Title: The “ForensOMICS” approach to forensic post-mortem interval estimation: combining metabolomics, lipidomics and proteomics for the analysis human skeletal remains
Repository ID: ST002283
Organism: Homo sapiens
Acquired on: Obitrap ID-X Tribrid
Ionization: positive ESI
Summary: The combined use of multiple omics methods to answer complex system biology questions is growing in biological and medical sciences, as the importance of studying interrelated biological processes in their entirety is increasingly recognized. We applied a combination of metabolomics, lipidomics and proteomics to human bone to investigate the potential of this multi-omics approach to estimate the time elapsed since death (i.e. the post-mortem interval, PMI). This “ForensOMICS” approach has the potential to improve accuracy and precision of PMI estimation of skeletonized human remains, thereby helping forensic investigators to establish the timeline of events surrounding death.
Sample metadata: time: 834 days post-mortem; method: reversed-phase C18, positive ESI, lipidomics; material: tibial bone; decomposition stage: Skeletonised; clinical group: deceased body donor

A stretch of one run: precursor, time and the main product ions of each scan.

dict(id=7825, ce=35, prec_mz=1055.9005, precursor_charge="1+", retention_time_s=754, ms2=[
    (177.091,6),
    (215.034,9),
    (233.154,2),
    (235.075,2),
    (237.091,7),
    (243.102,4),
    (253.086,2),
    (263.070,14),
    (271.096,39),
    (281.081,8),
    (291.065,4),
    (293.154,8),
    (309.076,6),
    (319.133,32),
    (337.144,17),
    (347.128,14),
    (349.217,7),
    (365.139,33),
    (375.196,36),
    (393.207,19),
    (403.191,12),
    (405.279,7),
    (421.202,99),
    (431.259,19),
    (449.269,13),
    (459.254,3),
    (461.342,5),
    (477.264,78),
    (487.321,3),
    (505.332,5),
    (533.326,60),
    (701.550,5),
    (757.613,17),
    (785.608,100),
    (1055.894,4)
])

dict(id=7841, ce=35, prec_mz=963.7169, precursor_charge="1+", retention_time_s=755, ms2=[
    (102.119,26),
    (104.955,34),
    (138.040,36),
    (151.953,36),
    (154.981,45),
    (279.953,50),
    (294.826,44),
    (514.196,47),
    (689.846,49),
    (876.078,69),
    (905.758,100)
])

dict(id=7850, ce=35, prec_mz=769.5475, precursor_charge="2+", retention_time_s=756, ms2=[
    (131.070,10),
    (133.086,100),
    (134.089,6),
    (155.099,7),
    (159.102,6),
    (173.460,100),
    (175.096,10),
    (177.112,49),
    (187.855,6),
    (199.125,10),
    (221.138,30),
    (260.939,5),
    (265.165,11),
    (309.192,9),
    (341.342,19),
    (351.517,8),
    (353.218,9),
    (385.370,9),
    (418.304,6),
    (429.621,6),
    (578.248,8),
    (667.496,6),
    (761.027,8),
    (761.537,14),
    (769.547,27),
    (848.934,7),
    (872.544,9),
    (917.582,8),
    (960.583,9),
    (1004.622,7),
    (1125.813,9),
    (1168.849,9),
    (1212.873,9)
])

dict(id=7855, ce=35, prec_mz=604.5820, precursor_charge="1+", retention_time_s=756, ms2=[
    (177.128,1),
    (228.121,1),
    (233.253,1),
    (257.284,1),
    (263.165,1),
    (409.135,1),
    (556.940,1),
    (604.583,100)
])

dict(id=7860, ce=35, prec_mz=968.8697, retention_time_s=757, ms2=[
    (105.055,47),
    (111.076,61),
    (124.108,56),
    (133.086,69),
    (144.029,63),
    (174.210,65),
    (194.777,86),
    (287.088,79),
    (309.203,82),
    (414.730,100),
    (555.733,98),
    (647.100,81),
    (739.422,99),
    (925.644,95)
])

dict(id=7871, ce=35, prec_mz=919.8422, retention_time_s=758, ms2=[
    (94.984,53),
    (143.005,69),
    (172.133,79),
    (177.105,83),
    (189.782,77),
    (367.668,88),
    (439.675,95),
    (530.032,100)
])

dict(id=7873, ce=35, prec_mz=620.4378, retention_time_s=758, ms2=[
    (89.060,59),
    (121.065,21),
    (132.025,17),
    (133.086,81),
    (146.829,20),
    (153.897,16),
    (165.091,32),
    (171.971,17),
    (188.239,17),
    (194.807,20),
    (227.201,39),
    (233.190,48),
    (277.217,77),
    (318.715,19),
    (346.707,21),
    (491.284,25),
    (603.412,57),
    (620.440,100)
])

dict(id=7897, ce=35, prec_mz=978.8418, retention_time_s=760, ms2=[
    (101.993,45),
    (129.037,71),
    (181.913,73),
    (188.164,78),
    (220.265,71),
    (869.129,85),
    (970.117,100)
])

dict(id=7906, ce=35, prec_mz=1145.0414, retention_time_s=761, ms2=[
    (122.904,44),
    (160.100,46),
    (175.883,56),
    (265.253,100),
    (350.792,54),
    (367.428,60),
    (375.709,59),
    (503.160,58),
    (506.670,74),
    (519.180,67),
    (629.601,68),
    (959.295,71),
    (991.452,72),
    (1143.157,67)
])

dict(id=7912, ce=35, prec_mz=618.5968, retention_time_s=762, ms2=[
    (89.060,2),
    (178.228,1),
    (233.016,1),
    (304.970,1),
    (332.221,1),
    (618.598,100)
])

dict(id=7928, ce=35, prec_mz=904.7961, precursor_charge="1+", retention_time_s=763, ms2=[
    (133.086,5),
    (133.101,3),
    (161.096,100),
    (175.112,4),
    (177.112,4),
    (203.107,56),
    (217.159,24),
    (219.174,4),
    (235.170,3),
    (259.169,9),
    (277.179,2),
    (341.342,3),
    (385.369,2),
    (473.401,4),
    (529.462,36),
    (545.457,4),
    (605.546,2),
    (850.845,6),
    (887.665,4)
])

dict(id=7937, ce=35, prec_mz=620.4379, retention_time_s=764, ms2=[
    (89.060,52),
    (121.065,28),
    (133.086,40),
    (168.870,22),
    (206.162,19),
    (277.216,44),
    (303.123,21),
    (491.285,25),
    (509.076,18),
    (603.408,53),
    (620.440,100)
])

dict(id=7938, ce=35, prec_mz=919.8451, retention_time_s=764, ms2=[
    (117.037,52),
    (144.177,61),
    (165.091,76),
    (188.974,85),
    (193.813,74),
    (241.784,82),
    (367.896,83),
    (406.482,77),
    (583.660,100),
    (607.092,90),
    (639.898,82),
    (812.145,88),
    (834.904,85),
    (884.597,75)
])

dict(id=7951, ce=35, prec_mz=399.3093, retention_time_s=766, ms2=[
    (85.995,9),
    (87.046,9),
    (105.099,10),
    (129.055,10),
    (129.144,9),
    (147.065,12),
    (154.855,9),
    (247.774,9),
    (296.295,24),
    (399.309,100)
])

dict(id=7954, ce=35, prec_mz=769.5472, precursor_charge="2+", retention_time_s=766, ms2=[
    (133.086,50),
    (145.046,6),
    (147.501,6),
    (173.462,100),
    (177.112,20),
    (341.342,8),
    (353.674,9),
    (449.559,7),
    (539.821,7),
    (625.771,8),
    (636.150,7),
    (716.073,8),
    (769.546,14),
    (1248.899,9)
])

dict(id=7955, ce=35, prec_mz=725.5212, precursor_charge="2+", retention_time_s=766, ms2=[
    (133.086,28),
    (137.920,6),
    (141.145,6),
    (173.460,100),
    (177.112,7),
    (182.876,7),
    (221.138,11),
    (244.842,6),
    (341.033,7),
    (341.343,8),
    (347.149,7),
    (406.399,7),
    (427.860,8),
    (440.160,8),
    (943.518,8),
    (1020.402,9),
    (1057.756,8),
    (1195.453,9)
])

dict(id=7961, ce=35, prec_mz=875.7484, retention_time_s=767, ms2=[
    (95.085,5),
    (107.085,2),
    (109.101,2),
    (149.096,2),
    (163.112,3),
    (165.091,100),
    (177.091,3),
    (205.122,4),
    (213.782,2),
    (368.823,2),
    (429.374,55),
    (447.385,4),
    (492.862,2),
    (575.505,11),
    (576.508,18),
    (577.520,5),
    (578.525,9),
    (601.521,5),
    (602.525,11),
    (604.543,3),
    (831.185,2)
])

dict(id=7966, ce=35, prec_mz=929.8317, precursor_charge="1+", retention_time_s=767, ms2=[
    (100.047,28),
    (102.101,33),
    (103.873,38),
    (109.013,38),
    (110.104,37),
    (141.970,44),
    (144.097,41),
    (294.281,60),
    (353.866,56),
    (369.802,64),
    (473.201,65),
    (538.736,60),
    (608.563,77),
    (671.105,76),
    (827.600,78),
    (869.648,100)
])

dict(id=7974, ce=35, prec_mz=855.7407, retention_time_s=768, ms2=[
    (94.973,1),
    (95.085,2),
    (96.911,2),
    (104.932,1),
    (108.968,1),
    (140.910,2),
    (144.063,2),
    (161.799,2),
    (204.924,2),
    (208.832,2),
    (232.100,2),
    (248.193,2),
    (337.682,2),
    (372.408,2),
    (556.694,2),
    (599.501,3),
    (855.740,100)
])

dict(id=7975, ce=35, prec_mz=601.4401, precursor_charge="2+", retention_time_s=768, ms2=[
    (111.062,13),
    (113.097,13),
    (122.035,14),
    (124.649,15),
    (132.427,16),
    (133.086,89),
    (147.336,16),
    (147.344,29),
    (147.355,48),
    (147.365,37),
    (147.376,23),
    (147.383,20),
    (153.149,16),
    (163.721,19),
    (173.457,100),
    (173.466,32),
    (177.112,19),
    (178.255,18),
    (190.627,21),
    (196.948,19),
    (210.661,18),
    (219.806,18),
    (263.088,18),
    (416.258,31),
    (417.259,33),
    (515.135,19),
    (603.367,34),
    (603.414,25),
    (783.813,22)
])

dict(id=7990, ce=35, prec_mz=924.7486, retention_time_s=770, ms2=[
    (99.008,8),
    (122.052,9),
    (133.086,30),
    (180.850,12),
    (187.846,14),
    (203.106,15),
    (561.149,18),
    (578.870,16),
    (599.608,18),
    (767.768,17),
    (924.749,100)
])

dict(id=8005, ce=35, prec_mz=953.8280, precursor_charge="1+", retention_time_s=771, ms2=[
    (96.033,37),
    (126.992,57),
    (209.920,62),
    (389.041,100),
    (427.218,79)
])

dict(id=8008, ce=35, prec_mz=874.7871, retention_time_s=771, ms2=[
    (95.086,17),
    (211.215,13),
    (264.269,15),
    (270.239,14),
    (574.245,16),
    (575.504,100),
    (577.519,57),
    (589.518,15),
    (601.519,58),
    (639.735,16),
    (767.226,16),
    (853.628,14)
])

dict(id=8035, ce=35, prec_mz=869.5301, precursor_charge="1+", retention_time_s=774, ms2=[
    (106.000,45),
    (127.962,63),
    (146.090,74),
    (190.795,69),
    (190.950,68),
    (201.128,59),
    (221.057,68),
    (256.170,67),
    (265.974,100),
    (338.872,72),
    (353.165,84)
])

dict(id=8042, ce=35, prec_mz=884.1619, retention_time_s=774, ms2=[
    (95.085,43),
    (97.101,36),
    (265.252,46),
    (501.144,31),
    (578.521,81),
    (579.525,72),
    (600.505,98),
    (601.508,100),
    (604.540,71),
    (605.541,50),
    (626.523,59),
    (627.524,93)
])

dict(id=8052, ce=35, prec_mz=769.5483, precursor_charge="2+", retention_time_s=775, ms2=[
    (131.070,7),
    (133.086,100),
    (136.729,6),
    (144.877,7),
    (153.437,6),
    (161.117,6),
    (173.457,76),
    (173.467,37),
    (177.112,47),
    (178.116,7),
    (190.213,8),
    (190.762,7),
    (221.138,37),
    (229.652,11),
    (243.152,8),
    (281.327,8),
    (309.192,15),
    (327.202,9),
    (341.343,18),
    (361.831,7),
    (385.368,12),
    (406.144,8),
    (761.035,10),
    (769.547,43),
    (828.517,8),
    (872.545,9),
    (960.595,13),
    (1048.649,12),
    (1136.701,13),
    (1213.885,16),
    (1256.900,11),
    (1257.902,10),
    (1300.922,11),
    (1301.923,8)
])

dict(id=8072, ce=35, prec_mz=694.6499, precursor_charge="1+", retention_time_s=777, ms2=[
    (89.060,90),
    (133.087,92),
    (206.915,100)
])

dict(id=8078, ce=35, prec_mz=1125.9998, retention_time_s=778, ms2=[
    (133.086,11),
    (146.822,4),
    (386.986,5),
    (561.486,13),
    (587.503,14),
    (770.118,5),
    (823.886,5),
    (843.741,12),
    (869.753,9),
    (941.760,5),
    (1108.562,5),
    (1125.997,100)
])

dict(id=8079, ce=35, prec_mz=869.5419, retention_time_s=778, ms2=[
    (107.948,52),
    (113.879,60),
    (128.863,62),
    (138.043,76),
    (152.898,73),
    (163.917,91),
    (175.862,76),
    (232.776,88),
    (297.846,83),
    (442.025,100),
    (514.107,88)
])

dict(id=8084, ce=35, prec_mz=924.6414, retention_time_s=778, ms2=[
    (97.101,26),
    (101.964,26),
    (113.909,28),
    (120.833,33),
    (133.086,100),
    (190.085,37),
    (212.212,48),
    (215.898,43),
    (243.948,39),
    (246.772,42),
    (365.352,58),
    (395.335,50),
    (520.689,47),
    (623.562,74),
    (651.596,54),
    (856.730,91),
    (905.831,59)
])

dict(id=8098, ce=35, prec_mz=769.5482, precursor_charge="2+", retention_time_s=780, ms2=[
    (133.086,94),
    (134.089,9),
    (137.742,7),
    (142.825,6),
    (173.462,100),
    (177.112,50),
    (199.125,13),
    (221.138,32),
    (265.167,8),
    (275.751,10),
    (341.342,20),
    (353.217,11),
    (385.369,11),
    (761.036,15),
    (769.547,28),
    (1028.885,10),
    (1169.855,15),
    (1212.875,11),
    (1256.901,12)
])

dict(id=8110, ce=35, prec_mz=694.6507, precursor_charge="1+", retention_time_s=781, ms2=[
    (82.894,91),
    (92.125,79),
    (130.112,83),
    (356.336,100),
    (356.832,99)
])

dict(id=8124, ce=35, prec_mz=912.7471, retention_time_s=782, ms2=[
    (95.060,38),
    (95.109,36),
    (101.997,43),
    (111.031,51),
    (122.029,47),
    (194.237,69),
    (199.841,77),
    (246.103,78),
    (264.268,100),
    (280.924,63),
    (366.706,67),
    (450.876,79),
    (661.244,73),
    (872.561,75),
    (892.249,85)
])

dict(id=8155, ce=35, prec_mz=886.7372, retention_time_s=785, ms2=[
    (95.085,34),
    (110.869,31),
    (121.101,29),
    (127.911,28),
    (277.216,100),
    (525.758,38),
    (575.506,72),
    (615.500,47),
    (637.670,36),
    (676.405,43),
    (731.092,45),
    (886.737,79)
])

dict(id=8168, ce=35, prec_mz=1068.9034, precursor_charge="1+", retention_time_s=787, ms2=[
    (144.034,4),
    (177.870,4),
    (319.060,4),
    (339.239,4),
    (414.990,4),
    (581.321,4),
    (632.029,4),
    (1050.896,9),
    (1068.906,100)
])

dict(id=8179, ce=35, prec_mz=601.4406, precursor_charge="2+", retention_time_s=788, ms2=[
    (113.284,4),
    (114.260,4),
    (117.091,5),
    (119.647,4),
    (122.407,5),
    (133.086,26),
    (134.089,5),
    (146.095,6),
    (163.202,6),
    (173.462,100),
    (177.112,12),
    (221.138,9),
    (271.217,8),
    (271.413,6),
    (417.071,7),
    (417.260,10),
    (782.823,8),
    (925.665,8)
])

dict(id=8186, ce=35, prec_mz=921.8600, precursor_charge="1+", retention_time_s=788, ms2=[
    (95.105,40),
    (96.108,37),
    (109.856,50),
    (115.147,53),
    (123.072,60),
    (133.086,79),
    (135.063,60),
    (136.127,59),
    (168.022,62),
    (434.699,81),
    (617.550,100),
    (678.082,89)
])

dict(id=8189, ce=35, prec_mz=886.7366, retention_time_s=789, ms2=[
    (93.065,20),
    (103.084,20),
    (105.099,24),
    (106.990,25),
    (124.845,30),
    (140.834,35),
    (363.713,41),
    (405.202,53),
    (484.895,40),
    (573.393,41),
    (587.542,80),
    (589.557,100),
    (656.788,48),
    (683.678,44),
    (776.166,43),
    (886.728,63)
])

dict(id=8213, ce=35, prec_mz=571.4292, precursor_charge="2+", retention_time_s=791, ms2=[
    (107.781,9),
    (109.919,10),
    (115.179,10),
    (115.773,11),
    (118.327,11),
    (133.086,80),
    (134.125,12),
    (147.339,16),
    (147.348,16),
    (147.358,50),
    (147.368,17),
    (147.377,26),
    (147.387,14),
    (173.455,28),
    (173.464,100),
    (177.112,31),
    (178.115,14),
    (215.176,15),
    (261.480,15),
    (347.616,18),
    (371.230,20),
    (372.232,23),
    (459.641,15),
    (471.290,17),
    (509.010,17),
    (542.828,17),
    (551.000,16),
    (555.438,51),
    (573.362,59),
    (1054.380,19),
    (1066.820,20)
])

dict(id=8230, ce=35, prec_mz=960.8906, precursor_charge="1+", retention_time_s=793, ms2=[
    (224.246,40),
    (228.204,41),
    (239.137,44),
    (264.269,100),
    (265.271,52),
    (495.813,46),
    (531.485,52),
    (565.868,48),
    (610.932,61),
    (626.991,61),
    (632.768,50),
    (739.739,65),
    (897.886,77),
    (943.804,71)
])
